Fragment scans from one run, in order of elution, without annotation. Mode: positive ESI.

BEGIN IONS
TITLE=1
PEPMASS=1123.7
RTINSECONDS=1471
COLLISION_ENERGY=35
863.4 33
994.6 81
995.6 44
1065.6 999
1066.6 647
1067.7 216
1095.6 34
1105.7 249
1106.6 162
1107.8 54
END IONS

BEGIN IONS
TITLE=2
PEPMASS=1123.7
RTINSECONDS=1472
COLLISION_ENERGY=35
994.7 75
995.6 39
1037.7 32
1065.7 999
1066.6 543
1067.6 189
1095.6 30
1105.6 224
1106.7 146
1107.7 52
END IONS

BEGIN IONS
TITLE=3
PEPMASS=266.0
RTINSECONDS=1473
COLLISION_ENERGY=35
249.0 999
END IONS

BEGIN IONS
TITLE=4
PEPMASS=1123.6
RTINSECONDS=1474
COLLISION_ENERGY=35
994.5 90
995.6 37
1037.6 34
1065.6 999
1066.6 608
1067.6 229
1095.4 26
1105.6 256
1106.7 161
1107.8 46
END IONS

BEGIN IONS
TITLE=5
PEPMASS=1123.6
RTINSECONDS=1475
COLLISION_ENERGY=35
994.6 68
995.5 42
1037.6 39
1065.6 999
1066.7 599
1067.7 159
1095.6 36
1105.6 232
1106.7 170
1107.6 50
END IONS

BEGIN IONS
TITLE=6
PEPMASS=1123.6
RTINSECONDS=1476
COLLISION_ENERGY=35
994.6 64
995.6 38
1037.6 29
1065.6 999
1066.6 653
1067.7 162
1095.5 39
1105.6 249
1106.7 156
1107.7 55
END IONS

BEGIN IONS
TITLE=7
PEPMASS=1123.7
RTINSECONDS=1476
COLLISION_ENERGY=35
994.6 78
995.6 48
1037.6 29
1065.6 999
1066.7 641
1067.6 178
1096.7 28
1105.7 222
1106.6 144
1107.7 60
END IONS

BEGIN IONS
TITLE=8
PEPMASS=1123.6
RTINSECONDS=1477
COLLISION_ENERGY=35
994.6 76
995.6 46
1037.6 33
1065.7 999
1066.6 587
1067.6 175
1095.6 34
1105.7 232
1106.7 149
1107.8 39
END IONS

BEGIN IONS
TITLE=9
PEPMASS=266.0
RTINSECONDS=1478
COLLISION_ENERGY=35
249.0 999
END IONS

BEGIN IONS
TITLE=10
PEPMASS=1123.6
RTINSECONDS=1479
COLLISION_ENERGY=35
994.6 94
995.6 37
1037.7 32
1065.6 999
1066.6 594
1067.6 180
1095.7 38
1105.7 222
1106.7 129
1107.8 31
END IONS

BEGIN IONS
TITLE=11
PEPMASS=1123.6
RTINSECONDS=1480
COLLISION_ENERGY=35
994.7 63
995.7 41
1037.6 30
1065.6 999
1066.6 605
1067.7 188
1095.7 38
1105.6 230
1106.7 135
1107.8 54
END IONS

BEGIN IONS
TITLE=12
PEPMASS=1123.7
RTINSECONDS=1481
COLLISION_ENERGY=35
994.6 71
995.6 47
1037.6 32
1065.6 999
1066.6 612
1067.6 190
1095.6 38
1105.6 254
1106.7 157
1107.7 41
END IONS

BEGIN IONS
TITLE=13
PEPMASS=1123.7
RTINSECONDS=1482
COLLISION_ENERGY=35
994.6 74
995.5 41
1037.6 30
1065.6 999
1066.6 601
1067.6 191
1095.6 37
1105.7 235
1106.7 147
1107.6 55
END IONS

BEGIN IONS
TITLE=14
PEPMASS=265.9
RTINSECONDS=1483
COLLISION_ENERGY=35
249.0 999
END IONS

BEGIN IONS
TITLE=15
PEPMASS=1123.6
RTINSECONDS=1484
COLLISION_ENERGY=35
994.6 60
995.5 44
1037.8 36
1065.6 999
1066.7 586
1067.6 191
1095.6 39
1105.7 209
1106.7 151
1107.8 46
END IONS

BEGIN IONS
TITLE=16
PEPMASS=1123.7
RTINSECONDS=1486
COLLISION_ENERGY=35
994.6 64
995.6 49
1037.6 38
1065.7 999
1066.6 623
1067.6 186
1095.7 35
1105.6 236
1106.7 160
1107.8 47
END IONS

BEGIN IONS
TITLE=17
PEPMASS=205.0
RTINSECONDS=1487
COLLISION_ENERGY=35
188.0 999
189.1 115
END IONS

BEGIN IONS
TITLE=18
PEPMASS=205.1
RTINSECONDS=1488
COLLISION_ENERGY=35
188.1 999
189.2 103
END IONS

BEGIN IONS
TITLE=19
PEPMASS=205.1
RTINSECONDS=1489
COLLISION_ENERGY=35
188.1 999
189.1 95
END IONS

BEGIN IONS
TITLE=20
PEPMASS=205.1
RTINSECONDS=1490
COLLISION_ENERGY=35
188.1 999
189.0 117
END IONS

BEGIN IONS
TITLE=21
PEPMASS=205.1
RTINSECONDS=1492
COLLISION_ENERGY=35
188.1 999
189.2 97
END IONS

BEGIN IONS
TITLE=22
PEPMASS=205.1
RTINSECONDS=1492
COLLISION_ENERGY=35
188.0 999
189.0 121
END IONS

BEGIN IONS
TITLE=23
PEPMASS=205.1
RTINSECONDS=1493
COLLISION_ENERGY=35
188.0 999
189.0 101
END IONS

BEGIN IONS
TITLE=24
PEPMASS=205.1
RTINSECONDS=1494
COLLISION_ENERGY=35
188.1 999
189.1 87
END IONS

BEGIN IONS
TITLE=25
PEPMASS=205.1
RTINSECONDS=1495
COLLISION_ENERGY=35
188.0 999
189.0 113
END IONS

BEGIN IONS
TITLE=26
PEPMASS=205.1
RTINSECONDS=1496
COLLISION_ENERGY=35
188.1 999
189.2 114
END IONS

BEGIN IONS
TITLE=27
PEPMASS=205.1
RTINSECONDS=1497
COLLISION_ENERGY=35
188.1 999
189.1 90
END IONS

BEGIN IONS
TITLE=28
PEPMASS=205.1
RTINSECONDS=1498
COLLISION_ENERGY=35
188.1 999
189.1 108
END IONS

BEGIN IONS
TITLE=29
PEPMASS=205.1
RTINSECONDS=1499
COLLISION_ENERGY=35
188.1 999
189.2 109
END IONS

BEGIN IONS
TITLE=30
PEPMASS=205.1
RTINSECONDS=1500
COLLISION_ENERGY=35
188.1 999
189.1 111
END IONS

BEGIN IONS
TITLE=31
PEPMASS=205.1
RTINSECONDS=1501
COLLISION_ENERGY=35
188.1 999
189.1 100
END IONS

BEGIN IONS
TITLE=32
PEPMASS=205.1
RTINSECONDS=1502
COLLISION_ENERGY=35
188.1 999
189.2 101
END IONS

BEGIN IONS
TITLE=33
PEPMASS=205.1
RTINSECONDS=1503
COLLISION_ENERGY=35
188.0 999
189.0 105
END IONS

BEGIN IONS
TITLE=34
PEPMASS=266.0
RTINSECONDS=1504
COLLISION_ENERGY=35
249.1 999
END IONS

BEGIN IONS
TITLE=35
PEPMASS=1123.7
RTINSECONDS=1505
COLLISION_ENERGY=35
994.7 77
995.6 43
1037.5 38
1065.6 999
1066.6 642
1067.6 208
1095.6 40
1105.7 243
1106.7 148
1107.6 50
END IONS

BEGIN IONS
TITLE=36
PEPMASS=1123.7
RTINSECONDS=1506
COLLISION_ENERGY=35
863.5 29
994.6 77
995.7 31
1037.6 29
1065.6 999
1066.7 588
1067.6 198
1105.7 236
1106.7 150
1107.8 39
END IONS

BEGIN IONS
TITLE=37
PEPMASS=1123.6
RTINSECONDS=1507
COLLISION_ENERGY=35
863.4 37
994.6 64
995.6 44
1037.6 34
1065.6 999
1066.6 537
1067.6 177
1105.6 232
1106.7 141
1107.8 61
END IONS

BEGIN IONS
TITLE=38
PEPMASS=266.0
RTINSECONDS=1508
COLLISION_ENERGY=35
249.0 999
END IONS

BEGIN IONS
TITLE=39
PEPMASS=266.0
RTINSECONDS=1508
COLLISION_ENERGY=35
249.1 999
END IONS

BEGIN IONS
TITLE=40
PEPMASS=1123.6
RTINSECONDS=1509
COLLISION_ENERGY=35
994.6 82
995.6 42
1037.6 43
1065.6 999
1066.6 666
1067.6 175
1095.6 36
1105.6 242
1106.7 146
1107.7 40
END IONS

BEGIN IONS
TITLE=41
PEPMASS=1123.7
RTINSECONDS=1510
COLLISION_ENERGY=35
994.6 79
995.5 42
1037.6 31
1065.6 999
1066.6 594
1067.7 204
1095.5 33
1105.6 235
1106.6 162
1107.7 47
END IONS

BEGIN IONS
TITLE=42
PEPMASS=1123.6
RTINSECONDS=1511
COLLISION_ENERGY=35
994.6 65
995.6 36
1037.6 32
1065.7 999
1066.6 565
1067.6 201
1095.7 30
1105.7 215
1106.7 157
1107.8 44
END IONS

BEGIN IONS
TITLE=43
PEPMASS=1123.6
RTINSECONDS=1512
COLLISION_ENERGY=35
994.6 73
995.6 42
1037.5 30
1065.6 999
1066.6 646
1067.7 202
1095.6 47
1105.7 250
1106.6 159
1107.7 48
END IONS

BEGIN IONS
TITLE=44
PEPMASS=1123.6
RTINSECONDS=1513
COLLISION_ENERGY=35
863.3 29
994.6 81
995.6 36
1065.6 999
1066.6 611
1067.6 189
1095.6 40
1105.6 225
1106.6 159
1107.7 52
END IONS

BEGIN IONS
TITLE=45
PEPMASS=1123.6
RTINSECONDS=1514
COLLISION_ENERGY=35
994.5 63
995.7 48
1037.7 44
1065.7 999
1066.6 592
1067.7 194
1095.6 30
1105.7 230
1106.7 161
1107.8 58
END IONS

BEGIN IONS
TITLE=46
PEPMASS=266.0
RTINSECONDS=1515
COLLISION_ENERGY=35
249.2 999
END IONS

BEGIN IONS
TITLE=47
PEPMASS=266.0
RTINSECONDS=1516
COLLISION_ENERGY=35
249.0 999
END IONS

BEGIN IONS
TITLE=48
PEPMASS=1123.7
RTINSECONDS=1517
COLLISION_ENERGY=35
994.5 78
995.5 34
1037.6 26
1065.6 999
1066.6 621
1067.7 189
1095.6 43
1105.7 208
1106.7 158
1107.7 55
END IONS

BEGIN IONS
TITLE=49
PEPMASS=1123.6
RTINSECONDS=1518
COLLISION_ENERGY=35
863.5 32
994.6 87
995.6 41
1065.6 999
1066.6 630
1067.6 182
1095.7 37
1105.6 232
1106.7 155
1107.6 57
END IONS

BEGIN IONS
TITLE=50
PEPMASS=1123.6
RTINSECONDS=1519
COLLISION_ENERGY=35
994.6 74
995.6 50
1037.6 41
1065.6 999
1066.6 658
1067.7 204
1095.7 28
1105.7 260
1106.7 144
1107.8 46
END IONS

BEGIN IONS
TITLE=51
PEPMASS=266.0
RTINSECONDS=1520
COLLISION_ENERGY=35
249.1 999
END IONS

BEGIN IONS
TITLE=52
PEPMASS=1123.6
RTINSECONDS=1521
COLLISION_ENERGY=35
994.6 61
995.6 57
1037.6 32
1038.5 35
1065.6 999
1066.6 583
1067.6 182
1105.6 216
1106.6 163
1107.8 44
END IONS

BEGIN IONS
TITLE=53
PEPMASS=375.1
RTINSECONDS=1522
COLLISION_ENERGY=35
127.0 999
128.0 56
213.1 11
308.0 297
END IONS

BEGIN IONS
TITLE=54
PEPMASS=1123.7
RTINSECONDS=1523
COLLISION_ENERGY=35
994.6 60
995.5 51
1037.6 37
1065.6 999
1066.6 569
1067.7 199
1095.5 32
1105.6 224
1106.6 136
1107.8 53
END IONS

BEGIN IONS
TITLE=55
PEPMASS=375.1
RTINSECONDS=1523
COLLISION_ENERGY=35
126.9 999
128.0 42
230.9 18
307.9 306
END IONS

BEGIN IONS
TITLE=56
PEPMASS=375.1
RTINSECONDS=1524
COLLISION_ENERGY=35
127.0 999
128.1 49
231.1 23
308.0 318
END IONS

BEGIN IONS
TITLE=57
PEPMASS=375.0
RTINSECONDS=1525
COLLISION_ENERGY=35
127.0 999
128.1 64
231.0 14
308.0 279
END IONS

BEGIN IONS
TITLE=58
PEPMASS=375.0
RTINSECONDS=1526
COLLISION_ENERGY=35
127.0 999
128.0 53
230.9 10
307.9 291
END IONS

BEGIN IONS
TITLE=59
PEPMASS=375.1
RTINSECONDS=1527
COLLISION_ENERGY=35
127.0 999
128.1 44
231.0 13
289.1 11
308.0 308
END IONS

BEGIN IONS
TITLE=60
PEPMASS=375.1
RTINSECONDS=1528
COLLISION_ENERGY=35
127.0 999
128.1 52
231.0 13
308.0 371
END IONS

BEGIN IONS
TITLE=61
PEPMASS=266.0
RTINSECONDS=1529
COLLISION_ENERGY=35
249.0 999
END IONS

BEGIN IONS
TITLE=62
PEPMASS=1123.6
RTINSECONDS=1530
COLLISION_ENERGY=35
994.6 81
995.5 45
1037.6 35
1065.6 999
1066.6 657
1067.7 215
1095.6 36
1105.7 247
1106.6 158
1107.7 62
END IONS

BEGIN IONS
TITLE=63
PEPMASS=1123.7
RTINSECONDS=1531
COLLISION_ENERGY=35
994.6 69
995.7 47
1037.6 35
1065.7 999
1066.7 668
1067.7 192
1095.6 43
1105.6 251
1106.7 154
1107.8 48
END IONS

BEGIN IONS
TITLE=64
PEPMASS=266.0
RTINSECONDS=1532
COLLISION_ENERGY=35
249.0 999
END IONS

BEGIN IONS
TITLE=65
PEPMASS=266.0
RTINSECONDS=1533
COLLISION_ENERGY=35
249.1 999
END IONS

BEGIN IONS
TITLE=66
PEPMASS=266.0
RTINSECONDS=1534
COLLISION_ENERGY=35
249.0 999
END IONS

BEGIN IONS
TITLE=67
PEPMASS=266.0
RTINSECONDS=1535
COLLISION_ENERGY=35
249.0 999
END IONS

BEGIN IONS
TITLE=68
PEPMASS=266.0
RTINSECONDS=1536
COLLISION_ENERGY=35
249.1 999
END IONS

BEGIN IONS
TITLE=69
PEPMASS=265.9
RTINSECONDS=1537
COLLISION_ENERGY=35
249.1 999
END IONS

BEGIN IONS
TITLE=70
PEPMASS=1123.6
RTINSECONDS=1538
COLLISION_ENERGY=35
863.5 27
994.6 79
995.6 42
1065.6 999
1066.7 620
1067.7 208
1095.7 41
1105.6 276
1106.7 165
1107.7 55
END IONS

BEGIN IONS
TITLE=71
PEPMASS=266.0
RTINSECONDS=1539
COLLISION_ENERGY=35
249.1 999
END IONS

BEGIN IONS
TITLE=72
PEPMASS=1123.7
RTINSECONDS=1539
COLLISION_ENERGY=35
994.6 59
995.5 45
1037.6 31
1065.6 999
1066.6 554
1067.6 177
1095.6 37
1105.6 210
1106.6 131
1107.7 57
END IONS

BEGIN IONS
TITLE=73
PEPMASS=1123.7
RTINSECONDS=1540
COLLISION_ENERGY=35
994.6 89
995.6 40
1038.6 27
1065.6 999
1066.6 585
1067.6 179
1095.7 42
1105.7 205
1106.6 144
1107.6 58
END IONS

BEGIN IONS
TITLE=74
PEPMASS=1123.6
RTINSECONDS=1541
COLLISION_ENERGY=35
994.6 83
995.7 42
1037.6 32
1038.6 27
1065.6 999
1066.6 623
1067.7 214
1105.6 231
1106.6 160
1107.7 47
END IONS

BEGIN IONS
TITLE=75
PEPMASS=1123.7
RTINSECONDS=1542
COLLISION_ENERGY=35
863.6 36
994.6 81
995.6 45
1037.6 32
1065.7 999
1066.7 649
1067.7 232
1105.7 219
1106.7 153
1107.6 49
END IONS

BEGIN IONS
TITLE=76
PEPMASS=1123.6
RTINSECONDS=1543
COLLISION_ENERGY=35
994.5 72
995.6 48
1037.7 33
1065.7 999
1066.6 625
1067.6 207
1095.5 26
1105.7 240
1106.7 176
1107.7 48
END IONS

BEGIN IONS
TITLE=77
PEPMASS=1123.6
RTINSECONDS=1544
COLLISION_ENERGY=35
898.6 24
994.6 67
995.6 38
1037.6 29
1065.6 999
1066.6 603
1067.6 179
1105.6 249
1106.6 163
1107.8 44
END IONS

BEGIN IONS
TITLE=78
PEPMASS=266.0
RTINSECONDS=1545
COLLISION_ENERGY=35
249.0 999
END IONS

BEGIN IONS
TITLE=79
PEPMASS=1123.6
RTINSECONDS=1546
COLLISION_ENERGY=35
994.6 91
995.7 45
1037.7 34
1065.6 999
1066.6 622
1067.6 218
1095.6 32
1105.6 250
1106.7 173
1107.7 64
END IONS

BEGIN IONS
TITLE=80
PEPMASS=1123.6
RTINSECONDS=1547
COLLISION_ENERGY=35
994.6 86
995.6 41
1037.7 43
1065.6 999
1066.6 600
1067.6 169
1095.7 34
1105.6 225
1106.6 164
1107.8 43
END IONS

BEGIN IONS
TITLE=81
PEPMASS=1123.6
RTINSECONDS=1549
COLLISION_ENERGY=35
994.6 67
995.6 54
1065.7 999
1066.6 614
1067.6 192
1095.7 43
1096.7 31
1105.7 220
1106.7 176
1107.6 55
END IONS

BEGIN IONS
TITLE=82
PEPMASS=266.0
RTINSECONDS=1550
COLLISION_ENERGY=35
249.0 999
END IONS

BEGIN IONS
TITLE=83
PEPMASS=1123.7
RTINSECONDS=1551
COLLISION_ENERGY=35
994.6 77
995.6 41
1037.7 44
1065.6 999
1066.6 580
1067.7 165
1095.7 38
1105.6 257
1106.7 146
1107.7 58
END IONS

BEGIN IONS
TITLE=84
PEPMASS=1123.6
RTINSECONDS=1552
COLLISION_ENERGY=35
863.5 30
994.6 72
995.6 44
1065.6 999
1066.6 573
1067.6 168
1095.6 30
1105.6 229
1106.7 144
1107.7 48
END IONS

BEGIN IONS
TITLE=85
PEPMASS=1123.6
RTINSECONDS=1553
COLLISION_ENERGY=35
994.6 58
995.6 40
1037.7 37
1065.6 999
1066.6 696
1067.7 181
1095.6 32
1105.6 215
1106.7 162
1107.7 50
END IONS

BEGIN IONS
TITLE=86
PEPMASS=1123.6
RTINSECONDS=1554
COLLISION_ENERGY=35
994.6 64
995.6 55
1037.7 44
1065.7 999
1066.6 629
1067.6 208
1095.6 38
1105.7 235
1106.7 178
1107.7 55
END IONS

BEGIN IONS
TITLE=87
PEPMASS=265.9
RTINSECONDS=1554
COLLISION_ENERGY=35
249.1 999
END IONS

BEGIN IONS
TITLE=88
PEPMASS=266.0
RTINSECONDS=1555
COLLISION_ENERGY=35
249.0 999
END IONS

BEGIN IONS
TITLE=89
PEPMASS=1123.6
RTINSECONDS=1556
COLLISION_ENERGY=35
994.5 67
995.6 29
1037.6 42
1038.6 30
1065.6 999
1066.6 613
1067.6 193
1105.6 257
1106.7 147
1107.7 42
END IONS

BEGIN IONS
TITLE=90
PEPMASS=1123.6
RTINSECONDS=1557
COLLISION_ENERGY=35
994.6 73
995.6 44
1038.7 34
1065.7 999
1066.6 649
1067.7 185
1095.6 40
1105.7 236
1106.7 178
1107.8 57
END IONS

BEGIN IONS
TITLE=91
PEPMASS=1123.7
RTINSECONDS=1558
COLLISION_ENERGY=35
994.6 60
995.6 50
1037.7 38
1065.6 999
1066.7 666
1067.7 225
1095.7 42
1105.7 228
1106.7 152
1107.8 50
END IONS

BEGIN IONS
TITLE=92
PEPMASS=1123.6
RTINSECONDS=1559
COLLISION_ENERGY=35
994.6 77
995.6 41
1037.7 58
1065.7 999
1066.7 662
1067.6 172
1095.7 34
1105.6 243
1106.7 172
1107.7 61
END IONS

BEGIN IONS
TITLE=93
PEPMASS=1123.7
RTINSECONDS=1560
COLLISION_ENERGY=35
994.6 76
995.6 40
1037.6 36
1065.6 999
1066.6 609
1067.6 192
1095.7 38
1105.7 240
1106.7 158
1107.7 39
END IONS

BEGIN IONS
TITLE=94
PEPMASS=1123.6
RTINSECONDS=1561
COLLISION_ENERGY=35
994.6 69
995.6 40
1037.6 32
1065.6 999
1066.6 691
1067.6 202
1095.7 36
1105.6 276
1106.6 156
1107.6 52
END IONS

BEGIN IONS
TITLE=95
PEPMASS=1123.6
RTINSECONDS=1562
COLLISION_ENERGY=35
863.4 28
994.6 65
995.7 34
1037.6 27
1065.6 999
1066.7 593
1067.6 192
1105.6 220
1106.6 152
1107.8 45
END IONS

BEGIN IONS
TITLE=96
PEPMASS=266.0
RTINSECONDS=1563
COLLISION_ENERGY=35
249.1 999
END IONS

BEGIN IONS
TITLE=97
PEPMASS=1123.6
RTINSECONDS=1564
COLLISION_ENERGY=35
994.6 87
995.7 29
1037.6 31
1065.7 999
1066.6 566
1067.6 172
1095.7 27
1105.7 217
1106.7 145
1107.6 44
END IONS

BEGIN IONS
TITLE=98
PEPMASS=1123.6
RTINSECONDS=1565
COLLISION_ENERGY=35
994.6 82
995.6 49
1037.6 46
1065.7 999
1066.7 583
1067.6 174
1095.6 38
1105.7 271
1106.7 156
1107.7 45
END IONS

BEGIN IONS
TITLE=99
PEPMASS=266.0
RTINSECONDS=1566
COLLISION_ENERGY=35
249.1 999
END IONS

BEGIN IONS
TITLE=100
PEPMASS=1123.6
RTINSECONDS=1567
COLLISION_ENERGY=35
994.7 70
995.6 41
1037.6 38
1065.6 999
1066.6 617
1067.7 196
1095.6 33
1105.7 235
1106.6 140
1107.7 66
END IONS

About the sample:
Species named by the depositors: Lotus japonicus
Mass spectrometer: LTQ-FT (Thermo Fisher Scientific)
Sample: organism: Lotus japonicus; ecotype: MG-20; tissue: stem
Study: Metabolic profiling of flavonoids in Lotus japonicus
